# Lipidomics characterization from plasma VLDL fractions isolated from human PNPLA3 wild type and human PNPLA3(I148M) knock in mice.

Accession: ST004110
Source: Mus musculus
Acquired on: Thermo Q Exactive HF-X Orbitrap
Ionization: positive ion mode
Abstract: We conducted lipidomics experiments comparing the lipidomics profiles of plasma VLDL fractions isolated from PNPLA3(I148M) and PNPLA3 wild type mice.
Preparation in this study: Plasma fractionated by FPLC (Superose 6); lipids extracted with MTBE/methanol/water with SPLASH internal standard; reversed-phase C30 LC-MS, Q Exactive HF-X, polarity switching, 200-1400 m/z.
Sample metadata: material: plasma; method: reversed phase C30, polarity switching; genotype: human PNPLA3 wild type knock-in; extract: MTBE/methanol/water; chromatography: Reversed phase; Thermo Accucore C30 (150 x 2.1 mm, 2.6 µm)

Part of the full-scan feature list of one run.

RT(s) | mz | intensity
5 | 240.1803 | 2.6e6
10 | 239.1488 | 3.4e6
10 | 256.1752 | 1.8e6
10 | 212.1491 | 1.6e6
57 | 242.0346 | 1.4e6
59 | 296.0454 | 1.3e6
60 | 393.3385 | 1.5e6
61 | 217.1046 | 1.9e7
61 | 261.1306 | 5.4e6
62 | 327.2501 | 1.2e6
65 | 215.1254 | 8.0e6
67 | 257.1357 | 5.7e6
67 | 273.1669 | 4.5e6
67 | 723.6011 | 1.8e6
67 | 233.0783 | 1.6e6
68 | 229.1409 | 4.8e6
68 | 251.1853 | 1.7e6
68 | 224.1855 | 1.6e6
69 | 299.1098 | 2.1e7
69 | 207.1591 | 2.5e6
69 | 270.2060 | 1.2e6
70 | 277.1280 | 3.3e6
70 | 294.1544 | 2.3e6
72 | 261.1096 | 6.2e6
73 | 322.1857 | 4.6e6
75 | 228.1957 | 1.5e6
77 | 207.1702 | 1.6e6
79 | 308.2792 | 1.2e6
81 | 299.1825 | 1.3e6
83 | 244.2059 | 1.0e7
85 | 337.1043 | 6.2e6
86 | 332.1489 | 1.3e6
98 | 306.2636 | 2.8e6
108 | 365.1358 | 8.5e6
108 | 388.2116 | 2.8e6
108 | 360.1802 | 2.4e6
108 | 343.1538 | 1.6e6
114 | 267.1717 | 5.5e6
114 | 312.2295 | 1.2e6
122 | 279.1589 | 2.3e6
129 | 431.4205 | 1.5e7
139 | 457.4362 | 1.2e7
147 | 387.3943 | 1.3e6
155 | 336.3106 | 1.2e6
158 | 413.4100 | 1.2e6
188 | 459.4519 | 1.2e7
199 | 496.3397 | 3.4e6
205 | 464.3582 | 2.1e6
209 | 529.3995 | 4.8e7
209 | 528.3933 | 3.1e6
219 | 487.3522 | 2.0e6
226 | 684.4448 | 1.3e6
240 | 636.4237 | 2.7e6
300 | 284.2945 | 1.5e6
302 | 354.2999 | 1.5e6
309 | 524.3711 | 2.3e6
392 | 274.2738 | 1.2e6
395 | 284.2945 | 7.7e6
400 | 408.3083 | 1.2e6
404 | 540.4470 | 1.3e6
407 | 570.4577 | 2.0e6
407 | 496.4207 | 1.2e6
408 | 614.4839 | 1.8e6
410 | 214.2164 | 2.7e6
415 | 413.2659 | 5.6e6
415 | 391.2839 | 3.0e6
415 | 454.2925 | 1.4e6
416 | 658.5102 | 1.6e6
419 | 526.4314 | 2.2e6
419 | 584.4733 | 1.3e6
422 | 393.2975 | 1.9e6
429 | 482.4052 | 2.1e6
447 | 699.6039 | 2.2e6
447 | 789.6830 | 2.3e6
447 | 721.5855 | 1.9e6
448 | 723.6012 | 2.0e7
448 | 665.5979 | 3.6e6
448 | 683.6086 | 3.1e6
448 | 745.6570 | 2.2e6
448 | 746.6772 | 1.8e6
449 | 701.6193 | 3.4e7
454 | 681.6506 | 1.4e7
454 | 703.6307 | 1.3e7
465 | 683.6573 | 1.6e6
468 | 705.6385 | 1.3e6
499 | 493.4728 | 2.9e6
504 | 338.3414 | 2.3e6
509 | 470.4204 | 1.6e6
511 | 492.4025 | 1.8e6
571 | 680.5785 | 1.5e6
583 | 393.3387 | 1.4e6
591 | 679.5752 | 3.5e6
622 | 658.5964 | 2.2e6
626 | 637.6244 | 1.2e6
629 | 657.5932 | 4.9e6
630 | 659.6044 | 1.3e6
639 | 801.5982 | 2.0e6
649 | 705.5906 | 1.5e6
668 | 801.5982 | 2.2e6
681 | 756.5538 | 1.5e6
